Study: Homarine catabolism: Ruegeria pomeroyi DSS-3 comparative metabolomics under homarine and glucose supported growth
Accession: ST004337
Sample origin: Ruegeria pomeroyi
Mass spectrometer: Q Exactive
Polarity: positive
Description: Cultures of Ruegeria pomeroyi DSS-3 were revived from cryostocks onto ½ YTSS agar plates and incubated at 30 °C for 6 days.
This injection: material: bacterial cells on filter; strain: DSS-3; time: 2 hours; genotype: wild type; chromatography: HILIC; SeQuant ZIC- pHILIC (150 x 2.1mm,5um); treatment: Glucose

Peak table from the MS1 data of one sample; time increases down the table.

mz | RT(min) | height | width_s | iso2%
120.0559 | 5.24 | 2.9e4 | 6 | -
132.0770 | 5.24 | 2.9e4 | 6 | -
187.1079 | 5.24 | 2.2e4 | 11 | -
168.0691 | 5.24 | 1.7e4 | 12 | -
212.1647 | 5.26 | 1.7e4 | 13 | -
164.0669 | 5.29 | 1.8e4 | 25 | -
128.1311 | 5.30 | 6.3e4 | 25 | -
371.3266 | 5.35 | 2.3e4 | 20 | -
132.0558 | 5.35 | 1.9e4 | 13 | -
210.0503 | 5.40 | 2.8e4 | 27 | -
380.3371 | 5.40 | 1.6e4 | 34 | -
202.2166 | 5.41 | 2.1e4 | 68 | -
115.0699 | 5.41 | 1.9e4 | 18 | -
115.0950 | 5.41 | 1.8e4 | 32 | -
127.0728 | 5.43 | 5.7e4 | 36 | -
237.1962 | 5.45 | 1.7e4 | 22 | -
244.0637 | 5.46 | 2.7e4 | 33 | -
107.0496 | 5.46 | 2.4e4 | 32 | -
207.1129 | 5.46 | 2.1e4 | 28 | -
103.0547 | 5.48 | 1.2e5 | 25 | -
139.0978 | 5.49 | 1.4e5 | 10 | -
245.0954 | 5.49 | 1.9e4 | 66 | -
89.1079 | 5.49 | 1.6e4 | 46 | -
110.0716 | 5.51 | 2.2e5 | 4 | -
137.0822 | 5.51 | 2.0e5 | 5 | -
122.0715 | 5.51 | 1.9e5 | 4 | -
140.0819 | 5.51 | 1.5e5 | 4 | -
124.0871 | 5.51 | 1.4e5 | 4 | -
136.0870 | 5.51 | 1.2e5 | 4 | -
151.0974 | 5.51 | 1.1e5 | 4 | -
154.0975 | 5.51 | 9.0e4 | 4 | -
126.0664 | 5.51 | 8.9e4 | 4 | -
149.0822 | 5.51 | 6.7e4 | 7 | -
99.0670 | 5.51 | 6.4e4 | 4 | -
126.1027 | 5.51 | 5.6e4 | 5 | -
152.0819 | 5.51 | 5.1e4 | 3 | -
91.0548 | 5.51 | 4.8e4 | 72 | -
128.0821 | 5.51 | 4.3e4 | 5 | -
176.0925 | 5.51 | 4.1e4 | 6 | -
108.0562 | 5.51 | 4.0e4 | 6 | -
156.0769 | 5.51 | 4.0e4 | 6 | -
150.1027 | 5.51 | 3.6e4 | 7 | -
139.0866 | 5.51 | 3.5e4 | 4 | -
96.0562 | 5.51 | 3.3e4 | 18 | -
148.0869 | 5.51 | 3.3e4 | 8 | -
259.1293 | 5.51 | 1.8e4 | 9 | -
383.2176 | 5.51 | 1.7e4 | 17 | -
538.1634 | 5.52 | 1.7e4 | 13 | -
286.2377 | 5.52 | 1.7e4 | 30 | -
352.0470 | 5.52 | 1.6e4 | 19 | -
197.1284 | 5.54 | 2.4e4 | 34 | -
127.1249 | 5.56 | 4.3e4 | 31 | -
149.0598 | 5.56 | 3.6e4 | 23 | -
332.1855 | 5.56 | 2.3e4 | 92 | -
187.1442 | 5.56 | 1.7e4 | 20 | -
128.1311 | 5.57 | 1.6e5 | 15 | -
153.0910 | 5.57 | 2.2e4 | 30 | -
367.3320 | 5.57 | 2.0e4 | 22 | -
278.2113 | 5.57 | 2.0e4 | 201 | -
173.1302 | 5.59 | 4.6e4 | 23 | -
175.1399 | 5.59 | 3.5e4 | 26 | -
282.1910 | 5.59 | 2.2e4 | 22 | -
193.1588 | 5.59 | 1.9e4 | 11 | -
371.3631 | 5.59 | 1.7e4 | 53 | -
278.9031 | 5.60 | 2.5e4 | 13 | -
408.3684 | 5.60 | 2.2e4 | 15 | -
85.0403 | 5.60 | 1.9e4 | 7 | -
136.0757 | 5.62 | 2.6e4 | 33 | -
87.0923 | 5.63 | 4.8e4 | 7 | -
148.0969 | 5.63 | 3.9e4 | 14 | -
137.1074 | 5.63 | 3.5e4 | 35 | -
101.0602 | 5.63 | 2.1e4 | 30 | -
78.9564 | 5.63 | 1.9e4 | 7 | -
335.1577 | 5.63 | 1.6e4 | 41 | -
128.1311 | 5.65 | 1.9e5 | 15 | -
161.1073 | 5.65 | 1.8e5 | 266 | -
139.0180 | 5.65 | 3.9e4 | 11 | -
189.1387 | 5.65 | 2.4e4 | 22 | -
213.0933 | 5.65 | 2.2e4 | 11 | -
131.0493 | 5.65 | 1.9e4 | 23 | -
340.2675 | 5.66 | 3.2e4 | 5 | -
330.0597 | 5.68 | 4.1e4 | 60 | -
95.0245 | 5.70 | 1.8e5 | 148 | -
140.1434 | 5.70 | 8.0e4 | 34 | -
165.1386 | 5.70 | 3.4e4 | 12 | -
222.1487 | 5.70 | 2.4e4 | 6 | -
394.3525 | 5.70 | 2.3e4 | 26 | -
218.9364 | 5.70 | 2.1e4 | 8 | -
82.0532 | 5.71 | 5.0e4 | 37 | -
170.0596 | 5.71 | 4.4e4 | 14 | -
147.0804 | 5.71 | 4.0e4 | 16 | -
65.0268 | 5.71 | 3.0e4 | 9 | -
79.0421 | 5.71 | 1.9e4 | 16 | -
212.1435 | 5.73 | 5.3e4 | 177 | -
66.0346 | 5.73 | 3.7e4 | 61 | -
162.0088 | 5.73 | 2.2e4 | 45 | -
94.0531 | 5.73 | 1.8e4 | 7 | -
179.1625 | 5.74 | 4.8e4 | 10 | -
133.0761 | 5.74 | 3.7e4 | 12 | -
140.9592 | 5.74 | 2.8e4 | 38 | -
199.1805 | 5.74 | 2.7e4 | 23 | -
172.0968 | 5.74 | 2.3e4 | 21 | -
166.0724 | 5.76 | 1.0e5 | 27 | -
329.2799 | 5.76 | 3.6e4 | 26 | -
157.1702 | 5.76 | 2.8e4 | 19 | -
350.3264 | 5.76 | 2.1e4 | 18 | -
133.0636 | 5.77 | 2.9e4 | 70 | -
420.3317 | 5.79 | 4.8e4 | 10 | -
141.1620 | 5.79 | 3.3e4 | 13 | -
108.0447 | 5.79 | 2.8e4 | 6 | -
88.1127 | 5.79 | 2.5e4 | 48 | -
98.9847 | 5.80 | 4.2e4 | 27 | -
680.4798 | 5.80 | 2.9e4 | 28 | -
89.0350 | 5.80 | 2.4e4 | 7 | -
137.1156 | 5.82 | 7.5e4 | 64 | -
536.1652 | 5.82 | 5.8e4 | 35 | -
152.0473 | 5.82 | 4.2e4 | 217 | -
336.3260 | 5.83 | 4.9e4 | 18 | -
62.9825 | 5.83 | 3.5e4 | 19 | -
110.0716 | 5.85 | 2.0e5 | 4 | -
125.0712 | 5.85 | 1.9e5 | 20 | -
89.0715 | 5.85 | 1.9e5 | 7 | -
124.0872 | 5.85 | 1.7e5 | 4 | -
85.0766 | 5.85 | 1.6e5 | 5 | -
103.0870 | 5.85 | 1.3e5 | 4 | -
145.0970 | 5.85 | 1.3e5 | 7 | -
84.0562 | 5.85 | 1.2e5 | 5 | -
113.0712 | 5.85 | 1.1e5 | 5 | -
127.0869 | 5.85 | 1.0e5 | 8 | -
151.0971 | 5.85 | 9.7e4 | 11 | -
384.3584 | 5.85 | 5.1e4 | 47 | -
67.0424 | 5.85 | 3.4e4 | 26 | -
90.0555 | 5.87 | 6.2e4 | 47 | -
234.1852 | 5.87 | 4.5e4 | 20 | -
226.1802 | 5.88 | 5.7e4 | 7 | -
109.0764 | 5.88 | 4.3e4 | 9 | -
288.2896 | 5.88 | 3.6e4 | 16 | -
138.0914 | 5.90 | 1.3e5 | 122 | -
339.2642 | 5.90 | 8.5e4 | 255 | -
277.1992 | 5.91 | 1.5e5 | 252 | -
105.0451 | 5.91 | 7.1e4 | 233 | -
128.9537 | 5.91 | 5.7e4 | 20 | -
164.0619 | 5.93 | 4.7e4 | 5 | -
220.1332 | 5.95 | 7.5e4 | 261 | -
343.2955 | 5.95 | 6.8e4 | 71 | -
290.2689 | 5.95 | 5.4e4 | 62 | -
261.1210 | 5.96 | 2.2e5 | 133 | -
119.0606 | 5.96 | 1.3e5 | 22 | -
201.1366 | 5.96 | 1.2e5 | 21 | -
256.1655 | 5.96 | 4.4e4 | 37 | -
93.0219 | 5.98 | 6.2e4 | 32 | -
69.0455 | 5.98 | 5.6e4 | 11 | -
277.0949 | 5.98 | 4.8e4 | 44 | -
152.0569 | 5.99 | 9.3e4 | 31 | -
228.0688 | 5.99 | 5.7e4 | 13 | -
123.9450 | 5.99 | 4.4e4 | 24 | -
175.1230 | 6.01 | 1.0e5 | 247 | -
140.6392 | 6.04 | 1.1e5 | 19 | -
141.5103 | 6.04 | 9.4e4 | 19 | -
96.0766 | 6.04 | 6.1e4 | 25 | -
298.1145 | 6.05 | 1.3e5 | 26 | -
241.1546 | 6.05 | 1.1e5 | 38 | -
105.0448 | 6.05 | 6.5e4 | 11 | -
315.3006 | 6.05 | 5.1e4 | 88 | -
282.1461 | 6.05 | 3.4e4 | 6 | -
281.1402 | 6.07 | 5.9e4 | 12 | -
226.1589 | 6.07 | 5.4e4 | 19 | -
79.0420 | 6.07 | 4.9e4 | 16 | -
79.0409 | 6.07 | 3.4e4 | 14 | -
60.0582 | 6.08 | 8.9e4 | 95 | -
226.7935 | 6.08 | 6.8e4 | 26 | -
147.0917 | 6.10 | 2.0e5 | 321 | -
141.1049 | 6.12 | 1.2e5 | 23 | -
163.0558 | 6.12 | 1.2e5 | 22 | -
144.0869 | 6.12 | 9.6e4 | 19 | -
78.0345 | 6.12 | 6.4e4 | 28 | -
274.2739 | 6.12 | 5.7e4 | 32 | -
123.0918 | 6.13 | 1.5e5 | 402 | -
96.0449 | 6.13 | 8.5e4 | 25 | -
492.3238 | 6.13 | 8.0e4 | 233 | -
226.1801 | 6.13 | 4.6e4 | 56 | -
145.0970 | 6.15 | 5.6e4 | 8 | -
179.1624 | 6.15 | 4.5e4 | 8 | -
144.0812 | 6.16 | 8.8e4 | 26 | -
384.3582 | 6.16 | 5.2e4 | 22 | -
313.1757 | 6.16 | 4.8e4 | 32 | -
229.1992 | 6.16 | 4.1e4 | 13 | -
568.2957 | 6.18 | 5.3e4 | 13 | -
82.0532 | 6.18 | 4.5e4 | 36 | -
112.0621 | 6.18 | 2.9e4 | 12 | -
91.0422 | 6.18 | 2.8e4 | 8 | -
122.0713 | 6.19 | 4.2e4 | 7 | -
100.0761 | 6.21 | 1.7e5 | 416 | -
97.0401 | 6.21 | 3.6e4 | 12 | -
107.0706 | 6.21 | 2.6e4 | 45 | -
256.1656 | 6.22 | 4.6e4 | 69 | -
198.1489 | 6.24 | 4.2e4 | 52 | -
371.3633 | 6.24 | 2.4e4 | 13 | -
213.0932 | 6.24 | 2.1e4 | 11 | -
116.1073 | 6.26 | 6.1e4 | 27 | -
420.3322 | 6.26 | 3.1e4 | 12 | -
186.1852 | 6.26 | 2.3e4 | 11 | -
79.0424 | 6.26 | 2.2e4 | 8 | -
493.3269 | 6.26 | 2.1e4 | 20 | -
304.2845 | 6.26 | 1.6e4 | 20 | -
154.0862 | 6.27 | 2.8e4 | 66 | -
243.2067 | 6.27 | 2.8e4 | 60 | -
383.3994 | 6.27 | 2.2e4 | 29 | -
242.1580 | 6.27 | 1.8e4 | 13 | -
224.1644 | 6.27 | 1.7e4 | 40 | -
438.3789 | 6.27 | 1.7e4 | 9 | -
256.2634 | 6.29 | 4.2e4 | 37 | -
332.1621 | 6.29 | 2.1e4 | 31 | -
185.1283 | 6.30 | 2.6e4 | 37 | -
128.0708 | 6.30 | 2.4e4 | 40 | -
371.3267 | 6.30 | 1.8e4 | 47 | -
302.3053 | 6.30 | 1.7e4 | 12 | -
150.1026 | 6.32 | 2.1e5 | 4 | -
109.0764 | 6.32 | 1.9e5 | 4 | -
138.0663 | 6.32 | 1.9e5 | 4 | -
85.0766 | 6.32 | 1.8e5 | 4 | -
128.0820 | 6.32 | 1.7e5 | 5 | -
108.0563 | 6.32 | 1.7e5 | 7 | -
114.0665 | 6.32 | 1.7e5 | 4 | -
127.0867 | 6.32 | 1.6e5 | 4 | -
117.0661 | 6.32 | 1.6e5 | 4 | -
111.0556 | 6.32 | 1.5e5 | 4 | -
113.0713 | 6.32 | 1.5e5 | 4 | -
115.0869 | 6.32 | 1.4e5 | 7 | -
100.0510 | 6.32 | 1.2e5 | 4 | -
139.0867 | 6.32 | 1.2e5 | 6 | -
232.1194 | 6.32 | 1.1e5 | 4 | -
87.0922 | 6.32 | 1.0e5 | 5 | -
204.1240 | 6.32 | 8.7e4 | 4 | -
96.0561 | 6.32 | 8.0e4 | 4 | -
145.0971 | 6.32 | 7.8e4 | 4 | -
111.0669 | 6.32 | 7.7e4 | 6 | -
107.0608 | 6.32 | 7.5e4 | 4 | -
99.0921 | 6.32 | 7.5e4 | 4 | -
120.0558 | 6.32 | 6.8e4 | 5 | -
84.0564 | 6.32 | 6.2e4 | 13 | -
157.0971 | 6.32 | 5.9e4 | 5 | -
262.1422 | 6.32 | 5.6e4 | 5 | -
85.0403 | 6.32 | 4.3e4 | 4 | -
133.0761 | 6.32 | 3.4e4 | 56 | -
217.1075 | 6.32 | 3.4e4 | 5 | -
117.1025 | 6.32 | 3.3e4 | 10 | -
187.1077 | 6.32 | 3.1e4 | 5 | -
153.0659 | 6.32 | 2.7e4 | 7 | -
228.1233 | 6.32 | 2.5e4 | 9 | -
101.0350 | 6.32 | 2.1e4 | 9 | -
194.1288 | 6.32 | 2.0e4 | 9 | -
294.1186 | 6.32 | 1.9e4 | 6 | -
152.1070 | 6.33 | 1.7e4 | 58 | -
162.1107 | 6.33 | 1.7e4 | 21 | -
121.0722 | 6.35 | 3.8e4 | 15 | -
398.3742 | 6.35 | 3.7e4 | 15 | -
109.1015 | 6.35 | 2.0e4 | 55 | -
180.1019 | 6.35 | 1.9e4 | 53 | -
285.2001 | 6.35 | 1.6e4 | 15 | -
189.1387 | 6.35 | 1.6e4 | 49 | -
195.0272 | 6.37 | 6.9e4 | 17 | -
189.0734 | 6.37 | 2.0e4 | 36 | -
244.2635 | 6.38 | 3.4e4 | 46 | -
163.0754 | 6.38 | 2.9e4 | 47 | -
192.1748 | 6.45 | 2.2e4 | 58 | -
197.1284 | 6.45 | 2.0e4 | 29 | -
275.1752 | 6.46 | 1.7e4 | 39 | -
89.1079 | 6.46 | 1.6e4 | 52 | -
156.1020 | 6.48 | 3.9e4 | 128 | -
99.0670 | 6.50 | 2.2e5 | 6 | -
125.0711 | 6.50 | 2.1e5 | 4 | -
117.0661 | 6.50 | 2.1e5 | 4 | -
170.0924 | 6.50 | 1.9e5 | 4 | -
113.0712 | 6.50 | 1.9e5 | 4 | -
169.1084 | 6.50 | 1.8e5 | 6 | -
145.0972 | 6.50 | 1.8e5 | 4 | -
156.0768 | 6.50 | 1.8e5 | 5 | -
89.0715 | 6.50 | 1.8e5 | 4 | -
152.0819 | 6.50 | 1.7e5 | 6 | -
128.0820 | 6.50 | 1.6e5 | 4 | -
126.1027 | 6.50 | 1.5e5 | 5 | -
111.0920 | 6.50 | 1.5e5 | 4 | -
138.0662 | 6.50 | 1.5e5 | 4 | -
139.0979 | 6.50 | 1.5e5 | 4 | -
127.0867 | 6.50 | 1.4e5 | 4 | -
176.0928 | 6.50 | 1.4e5 | 4 | -
108.0560 | 6.50 | 1.4e5 | 4 | -
114.0665 | 6.50 | 1.3e5 | 4 | -
100.0510 | 6.50 | 1.2e5 | 4 | -
150.1026 | 6.50 | 1.2e5 | 4 | -
115.0869 | 6.50 | 1.2e5 | 4 | -
109.0764 | 6.50 | 1.1e5 | 4 | -
131.0816 | 6.50 | 1.1e5 | 11 | -
153.0771 | 6.50 | 1.0e5 | 4 | -
232.1194 | 6.50 | 8.8e4 | 4 | -
195.0878 | 6.50 | 8.8e4 | 4 | -
139.0866 | 6.50 | 7.9e4 | 4 | -
143.0811 | 6.50 | 7.9e4 | 4 | -
129.0660 | 6.50 | 7.9e4 | 4 | -
142.0611 | 6.50 | 7.7e4 | 6 | -
204.1240 | 6.50 | 7.3e4 | 5 | -
233.1140 | 6.50 | 7.2e4 | 15 | -
234.1346 | 6.50 | 6.7e4 | 5 | -
69.0454 | 6.50 | 6.3e4 | 9 | -
127.0616 | 6.50 | 5.7e4 | 4 | -
157.0972 | 6.50 | 5.0e4 | 4 | -
96.0561 | 6.50 | 5.0e4 | 5 | -
85.0402 | 6.50 | 4.8e4 | 6 | -
156.1131 | 6.50 | 4.6e4 | 4 | -
155.0815 | 6.50 | 4.4e4 | 10 | -
121.0762 | 6.50 | 3.7e4 | 5 | -
262.1426 | 6.50 | 3.7e4 | 4 | -
120.0559 | 6.50 | 3.6e4 | 6 | -
103.0507 | 6.50 | 3.2e4 | 13 | -
245.1502 | 6.50 | 3.0e4 | 6 | -
270.1469 | 6.50 | 2.4e4 | 8 | -
133.0635 | 6.50 | 2.1e4 | 22 | -
225.1234 | 6.50 | 1.7e4 | 29 | -
95.0245 | 6.51 | 1.4e5 | 287 | -
234.1853 | 6.56 | 2.8e4 | 65 | -
150.1026 | 6.59 | 2.2e5 | 4 | -
139.0978 | 6.59 | 2.2e5 | 6 | -
99.0558 | 6.59 | 2.0e5 | 4 | -
169.1084 | 6.59 | 2.0e5 | 5 | -
113.0713 | 6.59 | 1.9e5 | 4 | -
126.1027 | 6.59 | 1.9e5 | 4 | -
152.0819 | 6.59 | 1.9e5 | 5 | -
114.0665 | 6.59 | 1.9e5 | 4 | -
138.0662 | 6.59 | 1.8e5 | 4 | -
127.0868 | 6.59 | 1.6e5 | 4 | -
128.0820 | 6.59 | 1.6e5 | 4 | -
117.0661 | 6.59 | 1.5e5 | 4 | -
115.0869 | 6.59 | 1.5e5 | 4 | -
108.0561 | 6.59 | 1.5e5 | 4 | -
111.0556 | 6.59 | 1.4e5 | 4 | -
156.0768 | 6.59 | 1.4e5 | 4 | -
153.0771 | 6.59 | 1.3e5 | 4 | -
87.0923 | 6.59 | 1.3e5 | 4 | -
139.0866 | 6.59 | 1.2e5 | 7 | -
148.0869 | 6.59 | 1.2e5 | 10 | -
100.0510 | 6.59 | 1.1e5 | 4 | -
176.0927 | 6.59 | 1.1e5 | 5 | -
129.1024 | 6.59 | 9.3e4 | 5 | -
195.1235 | 6.59 | 8.7e4 | 4 | -
99.0922 | 6.59 | 8.7e4 | 4 | -
96.0561 | 6.59 | 8.6e4 | 4 | -
135.0666 | 6.59 | 8.5e4 | 3 | -
145.0972 | 6.59 | 8.3e4 | 6 | -
107.0607 | 6.59 | 7.6e4 | 4 | -
204.1240 | 6.59 | 6.7e4 | 4 | -
182.1038 | 6.59 | 6.5e4 | 3 | -
195.0878 | 6.59 | 6.4e4 | 5 | -
111.0669 | 6.59 | 5.9e4 | 5 | -
139.0615 | 6.59 | 5.8e4 | 7 | -
121.0763 | 6.59 | 5.6e4 | 6 | -
137.0710 | 6.59 | 5.4e4 | 5 | -
157.0972 | 6.59 | 4.7e4 | 6 | -
85.0402 | 6.59 | 4.6e4 | 5 | -
155.0815 | 6.59 | 4.6e4 | 4 | -
153.1023 | 6.59 | 4.1e4 | 5 | -
120.0558 | 6.59 | 4.1e4 | 7 | -
156.1132 | 6.59 | 3.9e4 | 9 | -
127.0504 | 6.59 | 3.7e4 | 6 | -
132.0768 | 6.59 | 3.5e4 | 5 | -
187.1077 | 6.59 | 3.5e4 | 5 | -
198.1235 | 6.59 | 3.1e4 | 7 | -
89.0603 | 6.59 | 1.6e4 | 45 | -
103.0870 | 6.66 | 1.2e5 | 7 | -
119.0821 | 6.66 | 6.9e4 | 5 | -
218.2116 | 6.66 | 1.6e4 | 46 | -
186.1125 | 6.67 | 2.3e4 | 20 | -
67.0298 | 6.67 | 1.8e4 | 41 | -
153.0738 | 6.69 | 3.3e4 | 61 | -
183.0740 | 6.69 | 2.9e4 | 28 | -
216.0493 | 6.69 | 2.2e4 | 21 | -
194.0674 | 6.71 | 3.7e4 | 19 | -
138.0912 | 6.74 | 8.3e4 | 5 | -
137.0459 | 6.75 | 1.9e5 | 23 | -
85.0767 | 6.79 | 1.4e5 | 4 | -
199.1694 | 6.79 | 1.8e4 | 45 | -
139.0503 | 6.80 | 3.6e4 | 15 | -
159.0277 | 6.82 | 5.2e4 | 18 | -
133.0635 | 6.87 | 2.0e4 | 11 | -
139.0502 | 6.89 | 3.4e4 | 19 | -
243.0976 | 6.89 | 1.6e4 | 13 | -
189.1234 | 6.90 | 1.8e4 | 25 | -
257.1496 | 6.90 | 1.7e4 | 19 | -
148.0970 | 6.95 | 5.5e4 | 19 | -
172.1696 | 6.95 | 3.1e4 | 35 | -
168.1231 | 6.95 | 2.2e4 | 55 | -
174.1125 | 6.95 | 1.6e4 | 29 | -
149.0823 | 6.98 | 2.2e5 | 10 | -
100.0510 | 6.98 | 2.1e5 | 4 | -
126.1028 | 6.98 | 2.1e5 | 4 | -
138.0663 | 6.98 | 1.8e5 | 4 | -
108.0560 | 6.98 | 1.7e5 | 8 | -
150.1026 | 6.98 | 1.7e5 | 4 | -
111.0556 | 6.98 | 1.6e5 | 4 | -
99.0921 | 6.98 | 1.4e5 | 5 | -
